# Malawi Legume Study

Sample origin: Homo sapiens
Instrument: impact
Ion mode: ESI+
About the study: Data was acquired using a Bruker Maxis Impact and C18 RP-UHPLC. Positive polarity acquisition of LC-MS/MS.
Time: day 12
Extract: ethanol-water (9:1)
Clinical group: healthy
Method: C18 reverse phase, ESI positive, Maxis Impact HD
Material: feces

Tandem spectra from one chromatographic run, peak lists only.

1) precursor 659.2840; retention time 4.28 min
81.079 8
139.088 9
145.032 13
177.005 8
177.058 100
178.062 13
292.065 10
308.072 16
323.093 8
390.065 8
439.184 11
441.220 9
530.114 9
659.275 11

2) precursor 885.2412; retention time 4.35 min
177.052 15
343.081 13
343.118 5
354.169 6
402.081 5
413.156 6
529.999 7
580.146 8
711.606 6
733.009 9
824.803 6
869.438 6
879.399 7
885.246 100

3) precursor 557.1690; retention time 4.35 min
95.091 6
142.946 5
145.034 14
161.135 5
169.053 13
177.057 100
190.959 5
250.115 7
345.094 13
436.278 6
504.313 9
519.712 5
522.320 7
553.359 6

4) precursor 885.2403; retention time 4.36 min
127.045 8
177.057 18
343.078 5
356.924 5
400.098 5
467.120 5
493.545 5
573.797 6
579.140 8
597.159 10
622.027 5
773.952 6
883.545 6
885.243 100

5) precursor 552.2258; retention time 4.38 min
145.033 20
177.057 16
395.229 27
396.235 15
413.236 37
431.249 32
486.263 15
493.200 26
494.198 23
511.192 35
512.201 18
529.210 100
530.205 16
549.212 15

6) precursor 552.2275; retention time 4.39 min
395.227 26
413.238 63
414.305 13
431.247 31
453.249 14
454.299 15
473.098 13
478.201 14
493.194 15
511.201 34
512.201 24
529.214 100
530.212 16
550.325 12

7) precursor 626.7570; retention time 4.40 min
147.049 6
177.058 21
210.925 7
247.936 6
267.953 5
394.967 6
414.311 9
477.007 10
541.008 17
542.020 10
559.024 6
623.033 100
624.036 52
625.032 7

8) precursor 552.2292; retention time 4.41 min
141.987 9
145.032 10
147.053 10
395.228 20
413.237 37
431.246 12
493.157 11
494.188 9
511.208 27
512.281 9
513.278 13
529.212 100
530.214 23
531.215 14

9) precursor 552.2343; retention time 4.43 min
395.228 26
413.190 11
413.233 57
431.249 19
432.246 19
454.274 12
465.256 11
484.784 11
493.195 17
511.203 40
512.205 11
529.214 100
530.207 17
531.210 11

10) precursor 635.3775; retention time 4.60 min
120.081 10
217.094 10
229.196 17
286.102 10
308.195 11
383.334 13
429.301 11
459.290 11
459.350 67
460.357 24
501.366 11
573.280 21
633.262 15
635.375 100

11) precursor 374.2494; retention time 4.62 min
106.053 53
133.106 6
199.150 10
213.168 16
245.151 6
254.205 8
255.213 7
287.217 6
292.227 23
310.241 13
338.235 19
355.265 82
356.245 100
357.251 12

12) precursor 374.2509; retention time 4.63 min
106.055 36
133.104 7
135.120 8
213.167 7
264.242 7
287.226 11
292.228 22
310.239 22
328.250 11
338.236 13
355.263 79
356.242 100
357.248 21
374.255 10

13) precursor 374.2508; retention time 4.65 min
88.045 8
106.055 57
145.106 9
245.152 9
273.186 8
287.232 16
292.229 30
310.239 10
328.244 10
338.231 11
355.264 61
356.246 100
357.248 25
374.252 15

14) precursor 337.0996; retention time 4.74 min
89.893 39
137.060 37
166.087 42
186.992 39
224.194 54
228.137 42
276.141 51
277.195 39
303.117 49
306.153 51
311.180 39
313.205 100
314.914 46
335.222 40

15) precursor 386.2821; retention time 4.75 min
87.026 25
95.088 50
109.106 100
110.113 47
123.122 74
141.017 28
145.055 47
145.099 42
183.176 59
199.151 29
303.187 38
338.665 32
367.327 31
376.760 35

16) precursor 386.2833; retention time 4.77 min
86.106 35
97.105 37
109.106 73
111.120 34
144.103 32
145.107 35
158.062 34
183.177 100
184.180 42
209.199 41
232.974 34
262.247 37
309.872 35
369.026 36

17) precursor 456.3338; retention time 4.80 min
87.060 10
109.106 11
127.112 10
149.099 12
169.095 15
250.840 12
299.160 12
395.090 10
400.018 10
417.152 15
421.076 10
433.038 13
454.326 14
456.329 100

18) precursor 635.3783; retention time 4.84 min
165.091 11
345.148 16
406.697 12
436.890 11
459.346 68
460.343 18
478.347 11
535.373 12
558.286 11
567.028 10
570.251 12
617.153 12
633.489 11
635.370 100

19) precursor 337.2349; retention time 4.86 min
129.107 7
146.044 7
195.101 7
200.227 9
226.922 8
266.102 6
269.762 5
277.122 5
297.844 5
312.920 5
314.212 6
327.140 8
332.849 6
337.234 100

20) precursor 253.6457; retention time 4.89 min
120.084 6
131.098 6
167.140 6
185.135 8
205.099 7
207.125 5
214.104 7
215.124 25
217.076 6
224.127 100
233.134 21
236.142 7
242.133 6
245.140 6

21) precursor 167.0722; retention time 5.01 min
84.086 7
84.965 100
95.054 6
95.091 5
102.976 6
120.985 13
123.090 10
124.093 5
125.992 9
144.003 31
153.088 7
162.011 20
167.071 13

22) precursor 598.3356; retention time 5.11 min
162.059 31
164.070 12
190.054 27
208.064 100
227.118 7
295.115 8
297.125 7
300.864 7
341.313 13
355.266 27
419.042 7
429.845 9
583.334 12
595.140 7

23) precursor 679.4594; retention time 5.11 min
86.098 9
147.046 14
312.314 10
327.106 9
332.117 7
347.026 8
365.140 10
460.651 10
537.484 8
559.335 9
636.279 9
667.836 9
677.487 9
679.465 100

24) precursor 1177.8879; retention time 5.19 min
275.203 2
339.269 3
357.280 100
358.284 26
359.287 3
375.290 11
376.294 3
785.594 32
786.597 17
787.601 4

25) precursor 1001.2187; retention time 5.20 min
357.281 100
358.284 23
415.282 42
431.252 18
449.258 53
450.262 17
611.431 24
611.935 17
787.522 11
796.063 13
804.564 30
805.070 20
805.549 16
841.554 13

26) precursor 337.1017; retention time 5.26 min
147.093 6
192.044 6
205.007 6
228.095 7
238.155 5
241.990 7
248.950 5
291.170 9
293.086 6
294.235 6
295.127 5
318.181 8
331.216 19
337.106 100

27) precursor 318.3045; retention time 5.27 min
98.986 7
123.119 12
166.099 7
199.143 6
243.092 6
260.037 6
271.258 6
282.278 15
283.293 6
300.298 16
301.205 6
301.307 8
309.167 7
318.301 100

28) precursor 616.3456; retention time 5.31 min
204.974 49
245.935 83
246.921 47
268.928 46
286.069 48
289.942 46
290.924 59
309.954 50
329.964 59
393.973 71
475.997 83
477.994 62
540.005 100
558.021 54

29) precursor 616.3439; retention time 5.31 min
212.918 44
243.942 53
245.939 100
246.921 37
247.930 57
274.935 43
286.069 98
290.929 32
309.954 46
329.958 43
331.960 53
475.995 65
540.004 87
558.020 45

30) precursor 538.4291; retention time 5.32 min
104.112 69
105.117 11
117.135 10
125.003 11
183.117 9
184.078 13
264.277 11
322.262 9
384.678 10
493.288 8
519.433 9
528.016 11
536.353 12
538.424 100

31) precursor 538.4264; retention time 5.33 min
104.111 33
125.008 11
144.099 8
184.076 30
300.298 8
310.110 7
377.677 9
463.200 7
473.250 8
476.222 10
477.217 8
483.989 7
491.152 8
538.427 100

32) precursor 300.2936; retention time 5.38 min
81.076 11
104.115 8
107.082 9
133.069 11
236.085 9
252.276 13
253.276 9
268.015 8
279.112 13
280.136 10
280.258 9
282.180 12
282.283 100
283.285 20

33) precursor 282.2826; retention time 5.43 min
81.067 8
86.069 8
106.057 12
119.065 7
129.097 8
170.199 8
193.015 8
205.985 8
232.928 9
247.236 9
263.239 8
264.169 9
264.270 15
282.282 100

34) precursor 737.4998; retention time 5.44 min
86.101 3
227.106 3
283.076 4
301.148 4
326.906 4
336.946 3
383.278 3
437.212 3
476.833 3
496.423 3
510.598 4
625.318 4
657.413 3
737.506 100

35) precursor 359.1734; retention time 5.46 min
81.079 10
95.091 9
156.039 11
200.042 6
228.059 11
245.946 7
279.148 9
293.063 8
337.209 9
357.143 6
357.204 6
357.246 11
357.281 18
359.174 100

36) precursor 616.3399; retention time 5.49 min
212.918 26
243.941 25
244.932 29
245.941 47
246.922 30
267.949 30
286.067 100
331.959 34
393.970 25
415.970 38
455.985 28
476.000 34
540.001 61
616.346 71

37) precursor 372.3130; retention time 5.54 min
85.035 100
116.073 60
144.104 60
207.171 54
221.069 60
270.276 64
283.129 76
296.937 58
313.237 76
327.985 66
339.003 84
355.269 55
356.210 73
359.008 58

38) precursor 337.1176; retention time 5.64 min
97.107 94
121.105 88
128.991 73
137.140 91
185.127 76
195.030 100
197.924 67
246.873 67
288.267 97
290.944 70
292.238 91
296.113 85
300.941 88
331.208 70

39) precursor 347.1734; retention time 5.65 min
125.099 10
131.008 8
149.017 25
201.010 8
205.087 10
221.909 11
223.066 9
228.055 13
240.151 9
268.907 8
282.242 10
293.046 15
334.982 11
347.174 100

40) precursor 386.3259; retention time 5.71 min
85.034 35
133.069 8
155.165 8
160.929 7
175.155 10
197.057 8
279.045 9
297.259 8
313.213 8
327.246 8
327.267 8
352.742 8
364.930 8
386.323 100

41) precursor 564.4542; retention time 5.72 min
104.111 100
109.108 19
125.005 36
151.110 16
165.096 17
184.078 45
190.027 22
194.127 16
293.105 18
299.803 16
343.044 16
411.759 27
507.256 17
562.397 27

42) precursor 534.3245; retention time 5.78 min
100.081 100
104.114 34
118.092 11
177.027 11
184.073 22
195.102 10
211.151 12
335.181 10
337.276 33
339.288 12
353.204 14
360.177 11
397.369 21
534.321 52

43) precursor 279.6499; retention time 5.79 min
81.075 51
95.090 35
104.111 95
123.119 55
125.004 29
136.935 29
149.017 25
151.155 24
158.050 26
181.032 49
184.080 100
185.077 24
191.146 30
240.105 67

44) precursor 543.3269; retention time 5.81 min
86.101 9
104.112 53
146.984 21
184.074 11
337.274 12
483.183 6
483.251 100
484.252 32
520.354 6
539.814 8
540.319 5
540.542 10
541.328 10
543.328 46

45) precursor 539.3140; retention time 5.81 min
86.100 11
104.112 100
105.116 18
125.005 12
146.987 11
184.077 52
282.287 8
473.198 11
482.216 13
483.249 82
484.236 9
484.260 12
511.414 8
539.313 72

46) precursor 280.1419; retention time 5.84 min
86.101 29
95.092 21
104.112 91
112.995 60
118.923 26
125.000 20
131.008 23
136.934 29
149.017 46
154.947 33
167.047 53
184.076 100
198.972 75
240.097 48

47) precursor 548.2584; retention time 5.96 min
120.085 60
121.087 12
153.131 100
154.135 9
184.075 11
186.040 9
232.045 36
249.070 93
250.072 9
272.201 87
273.207 17
300.196 83
301.204 19
355.214 8

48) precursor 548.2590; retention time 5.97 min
120.085 53
121.088 6
153.131 91
154.134 9
184.075 3
232.047 31
233.047 6
249.071 83
250.074 17
251.073 7
272.203 74
273.207 19
300.198 100
301.200 16

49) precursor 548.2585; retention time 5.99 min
120.085 41
153.131 69
154.134 8
214.035 7
232.046 46
233.048 9
234.042 7
249.071 100
250.072 11
272.203 65
273.205 15
300.198 97
301.200 21
548.258 7

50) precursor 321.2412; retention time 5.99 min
81.071 7
83.089 7
91.059 13
111.119 6
200.081 7
228.024 8
245.222 11
256.956 7
302.704 11
303.123 7
310.700 8
311.099 7
311.217 7
321.244 100

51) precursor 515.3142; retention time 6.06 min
86.101 13
104.111 83
105.111 6
146.985 19
162.952 5
184.074 7
216.982 6
313.276 18
459.250 100
460.255 18
478.334 6
485.777 7
486.281 4
515.317 89

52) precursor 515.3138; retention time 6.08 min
86.102 10
104.112 85
105.115 5
146.984 22
184.076 12
198.973 5
313.276 20
314.279 4
415.222 4
459.250 100
460.255 14
478.330 10
485.778 3
515.317 94

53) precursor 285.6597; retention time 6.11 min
86.100 62
97.105 56
104.112 77
136.936 71
150.039 39
175.033 43
185.081 47
190.975 52
227.173 48
228.982 100
240.098 60
269.869 51
275.151 47
277.159 43

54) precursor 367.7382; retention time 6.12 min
104.111 22
180.962 24
184.077 45
257.146 19
268.156 27
275.155 40
276.868 17
277.124 20
277.157 100
286.160 20
295.159 16
297.166 17
301.140 15
331.214 22

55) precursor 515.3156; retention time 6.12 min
86.102 6
104.112 64
105.116 4
146.985 10
162.948 3
184.078 4
198.971 3
216.982 3
313.277 20
314.279 3
459.250 100
460.250 14
478.333 3
515.317 67

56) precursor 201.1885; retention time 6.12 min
83.090 17
89.065 11
95.092 16
103.081 33
109.104 13
117.096 12
131.113 8
136.106 8
139.114 15
162.092 8
167.801 9
179.110 9
182.073 7
201.187 100

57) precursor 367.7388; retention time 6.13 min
85.106 26
112.998 23
118.926 36
184.079 73
216.981 27
240.103 61
251.158 30
275.157 100
276.823 24
276.866 45
276.949 45
277.156 76
286.164 26
314.073 35

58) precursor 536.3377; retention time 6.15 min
86.102 15
100.081 67
104.112 100
105.116 18
118.090 11
184.077 65
314.068 13
339.292 18
397.368 13
478.264 12
495.762 16
496.349 16
519.322 12
536.342 56

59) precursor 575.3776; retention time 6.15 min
98.987 8
104.111 7
155.013 22
184.080 9
239.239 6
313.276 100
314.284 27
315.279 8
335.079 5
393.235 11
518.324 8
555.294 9
556.307 7
575.376 12

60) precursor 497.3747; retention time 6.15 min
86.101 5
104.112 30
125.004 9
184.076 100
185.080 5
258.112 2
313.276 4
478.331 6
